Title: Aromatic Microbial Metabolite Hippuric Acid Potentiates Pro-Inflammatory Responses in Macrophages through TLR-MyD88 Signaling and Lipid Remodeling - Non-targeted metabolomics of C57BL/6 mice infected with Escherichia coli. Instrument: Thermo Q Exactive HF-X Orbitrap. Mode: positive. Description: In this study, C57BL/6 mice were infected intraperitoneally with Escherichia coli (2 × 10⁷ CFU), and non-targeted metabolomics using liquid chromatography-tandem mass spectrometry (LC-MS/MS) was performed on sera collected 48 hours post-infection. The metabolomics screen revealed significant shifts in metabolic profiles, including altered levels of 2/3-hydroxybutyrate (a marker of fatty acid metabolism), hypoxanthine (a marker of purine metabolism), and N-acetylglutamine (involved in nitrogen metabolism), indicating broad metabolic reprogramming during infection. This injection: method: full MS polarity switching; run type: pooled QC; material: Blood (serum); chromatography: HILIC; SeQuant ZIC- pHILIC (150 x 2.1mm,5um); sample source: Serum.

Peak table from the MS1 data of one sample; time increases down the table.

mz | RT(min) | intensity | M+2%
173.1370 | 12.87 | 2.9e5 | -
176.9759 | 12.91 | 3.9e5 | -
72.0810 | 12.93 | 2.0e6 | -
189.1351 | 12.93 | 1.5e6 | -
212.0902 | 12.93 | 6.5e5 | -
246.1818 | 12.95 | 5.5e6 | -
176.9679 | 12.95 | 4.8e5 | -
88.0760 | 12.99 | 5.0e6 | -
189.1350 | 12.99 | 1.8e6 | -
212.0899 | 12.99 | 6.8e5 | -
84.0810 | 12.99 | 6.6e5 | -
123.5946 | 12.99 | 5.5e5 | -
130.0866 | 13.01 | 1.2e6 | -
176.9669 | 13.02 | 4.5e5 | -
194.0850 | 13.04 | 6.7e6 | -
59.0607 | 13.12 | 5.6e6 | -
172.1336 | 13.14 | 2.6e6 | -
61.0400 | 13.14 | 1.8e6 | -
195.1232 | 13.14 | 1.2e6 | -
260.1722 | 13.16 | 1.9e6 | -
276.1963 | 13.19 | 8.2e5 | -
118.0866 | 13.21 | 6.3e6 | -
198.9537 | 13.21 | 3.6e6 | -
195.1231 | 13.21 | 1.1e6 | -
158.9610 | 13.21 | 1.0e6 | -
176.9762 | 13.27 | 4.0e5 | -
59.0607 | 13.31 | 5.6e6 | -
88.0760 | 13.31 | 5.0e6 | -
165.0884 | 13.35 | 5.2e6 | -
110.0716 | 13.44 | 6.7e6 | -
249.1854 | 13.48 | 2.9e5 | -
88.0760 | 13.52 | 5.0e6 | -
171.1132 | 13.52 | 4.7e6 | -
118.0795 | 13.53 | 1.2e6 | -
195.1232 | 13.53 | 1.1e6 | -
212.0900 | 13.53 | 7.8e5 | -
157.0743 | 13.53 | 6.0e5 | -
124.0872 | 13.53 | 5.5e5 | -
95.0607 | 13.53 | 5.4e5 | -
147.1177 | 13.53 | 4.0e5 | -
158.0815 | 13.53 | 3.8e5 | -
174.1242 | 13.53 | 2.7e5 | -
129.1026 | 13.55 | 8.5e5 | -
345.0592 | 13.55 | 5.0e5 | -
675.0056 | 13.57 | 4.5e5 | -
499.0415 | 13.59 | 2.0e6 | -
358.2011 | 13.59 | 1.6e6 | -
323.0772 | 13.59 | 1.3e6 | -
212.1016 | 13.59 | 7.5e5 | -
148.1102 | 13.59 | 4.7e5 | -
521.0234 | 13.59 | 3.5e5 | -
234.0776 | 13.59 | 3.5e5 | -
137.1038 | 13.61 | 9.3e5 | -
164.0851 | 13.61 | 4.5e5 | -
251.0472 | 13.61 | 3.1e5 | -
155.1274 | 13.63 | 3.7e6 | -
217.1076 | 13.63 | 2.8e6 | -
147.1159 | 13.63 | 6.0e5 | -
90.0949 | 13.63 | 5.4e5 | -
214.0913 | 13.65 | 4.5e6 | -
170.0928 | 13.65 | 3.9e6 | -
195.1232 | 13.65 | 1.2e6 | -
124.0873 | 13.65 | 5.3e5 | -
239.1065 | 13.65 | 4.5e5 | -
148.1168 | 13.67 | 3.2e6 | -
176.9675 | 13.68 | 3.8e5 | -
212.0908 | 13.70 | 8.4e5 | -
124.0873 | 13.84 | 3.0e5 | -
61.0400 | 13.87 | 1.7e6 | -
253.0234 | 13.89 | 4.5e5 | -
185.1277 | 13.91 | 4.9e6 | -
91.0545 | 13.91 | 2.0e6 | -
175.1147 | 13.95 | 7.5e5 | -
175.1123 | 13.97 | 4.2e5 | -
175.1150 | 13.99 | 1.2e6 | -
175.1373 | 13.99 | 4.1e5 | -
176.1165 | 14.01 | 2.6e6 | -
112.0872 | 14.01 | 6.0e5 | -
175.1021 | 14.01 | 3.3e5 | -
388.1906 | 14.01 | 3.1e5 | -
386.2073 | 14.02 | 1.4e6 | -
184.1306 | 14.02 | 2.6e5 | -
116.0709 | 14.04 | 2.4e6 | -
130.0979 | 14.04 | 2.1e6 | -
158.0928 | 14.04 | 1.6e6 | -
184.1243 | 14.04 | 9.3e5 | -
59.0607 | 14.08 | 5.6e6 | -
175.1003 | 14.08 | 5.5e5 | -
175.1392 | 14.08 | 3.6e5 | -
88.0760 | 14.10 | 5.0e6 | -
61.0400 | 14.10 | 1.7e6 | -
175.1381 | 14.10 | 5.7e5 | -
175.1315 | 14.10 | 3.0e5 | -
130.0866 | 14.12 | 5.8e5 | -
118.0866 | 14.14 | 6.3e6 | -
110.0716 | 14.14 | 4.8e6 | -
165.0884 | 14.14 | 4.7e6 | -
189.1351 | 14.14 | 7.9e5 | -
176.9673 | 14.14 | 4.8e5 | -
212.0901 | 14.16 | 6.4e5 | -
165.0885 | 14.27 | 3.8e6 | -
552.8458 | 14.33 | 9.3e5 | -
61.0400 | 14.34 | 1.6e6 | -
165.0885 | 14.36 | 3.3e6 | -
151.0969 | 14.36 | 1.1e6 | -
369.9623 | 14.38 | 4.6e5 | -
118.0866 | 14.40 | 5.7e6 | -
253.9650 | 14.40 | 2.6e5 | -
114.0917 | 14.42 | 5.8e6 | -
61.0400 | 14.42 | 1.7e6 | -
165.0884 | 14.48 | 3.0e6 | -
528.9001 | 14.48 | 2.2e6 | -
152.1285 | 14.48 | 1.6e6 | -
88.0759 | 14.51 | 5.2e6 | -
61.0399 | 14.51 | 1.6e6 | -
59.0607 | 14.57 | 6.3e6 | -
172.1336 | 14.57 | 2.5e6 | -
217.1075 | 14.63 | 3.1e6 | -
135.1019 | 14.65 | 4.5e6 | -
152.1285 | 14.67 | 1.7e6 | -
195.1232 | 14.67 | 9.1e5 | -
88.0759 | 14.70 | 4.8e6 | -
394.8920 | 14.78 | 6.5e5 | -
172.1336 | 14.80 | 2.6e6 | -
61.0400 | 14.80 | 1.7e6 | -
198.9537 | 14.82 | 3.8e6 | -
176.9670 | 14.84 | 4.1e5 | -
152.1285 | 14.85 | 1.6e6 | -
212.0897 | 14.85 | 6.3e5 | -
239.1395 | 14.87 | 3.9e6 | -
212.0900 | 14.87 | 6.9e5 | -
135.1019 | 14.89 | 4.7e6 | -
212.1028 | 14.89 | 5.4e5 | -
411.9185 | 14.91 | 3.7e5 | -
236.9385 | 14.91 | 3.2e5 | -
704.8643 | 14.93 | 5.3e5 | -
118.0866 | 14.97 | 6.2e6 | -
61.0400 | 14.97 | 1.6e6 | -
271.9756 | 14.99 | 2.7e5 | -
212.0900 | 15.02 | 6.6e5 | -
88.0760 | 15.04 | 5.2e6 | -
176.9674 | 15.10 | 4.4e5 | -
88.0759 | 15.16 | 5.1e6 | -
239.1394 | 15.16 | 3.9e6 | -
198.9536 | 15.23 | 4.0e6 | -
176.9771 | 15.23 | 3.5e5 | -
195.1232 | 15.27 | 8.8e5 | -
198.9536 | 15.29 | 4.1e6 | -
61.0400 | 15.31 | 1.8e6 | -
172.1336 | 15.33 | 2.3e6 | -
259.9669 | 15.35 | 4.0e5 | -
176.9762 | 15.35 | 3.8e5 | -
212.1003 | 15.36 | 4.7e5 | -
376.8938 | 15.36 | 3.4e5 | -
217.1075 | 15.38 | 3.0e6 | -
224.1285 | 15.38 | 2.3e6 | -
88.0759 | 15.40 | 5.1e6 | -
239.1395 | 15.40 | 3.9e6 | -
212.0899 | 15.40 | 6.5e5 | -
118.0865 | 15.42 | 5.8e6 | -
214.9276 | 15.42 | 2.9e5 | -
172.1336 | 15.44 | 2.3e6 | -
164.0673 | 15.50 | 3.7e5 | -
152.1285 | 15.52 | 1.8e6 | -
374.9055 | 15.52 | 4.0e5 | -
176.9680 | 15.52 | 3.9e5 | -
118.0865 | 15.55 | 6.2e6 | -
172.1336 | 15.55 | 2.6e6 | -
91.0545 | 15.55 | 1.6e6 | -
550.8695 | 15.57 | 5.1e5 | -
122.0814 | 15.59 | 6.5e6 | -
214.0912 | 15.59 | 3.4e6 | -
574.8276 | 15.65 | 2.9e5 | -
235.9669 | 15.67 | 6.9e5 | -
214.0913 | 15.69 | 3.1e6 | -
172.1336 | 15.69 | 2.6e6 | -
550.8821 | 15.69 | 1.1e6 | -
156.0772 | 15.71 | 4.8e6 | -
374.9177 | 15.71 | 3.4e6 | -
217.1076 | 15.71 | 2.9e6 | -
124.0972 | 15.71 | 1.3e6 | -
276.9310 | 15.71 | 3.4e5 | -
171.1132 | 15.72 | 4.4e6 | -
220.9356 | 15.72 | 4.4e6 | -
64.0161 | 15.72 | 1.0e6 | -
572.8640 | 15.72 | 8.6e5 | -
242.9176 | 15.74 | 2.6e6 | -
396.8997 | 15.74 | 2.5e6 | -
418.8816 | 15.74 | 1.7e6 | -
594.8459 | 15.74 | 6.6e5 | -
440.8636 | 15.76 | 1.4e6 | -
616.8280 | 15.76 | 5.4e5 | -
638.8100 | 15.76 | 3.5e5 | -
660.7920 | 15.76 | 3.1e5 | -
64.0161 | 15.78 | 5.2e6 | -
88.0759 | 15.78 | 4.9e6 | -
135.1019 | 15.78 | 4.8e6 | -
462.8455 | 15.78 | 1.1e6 | -
484.8276 | 15.78 | 4.3e5 | -
682.7736 | 15.78 | 2.6e5 | -
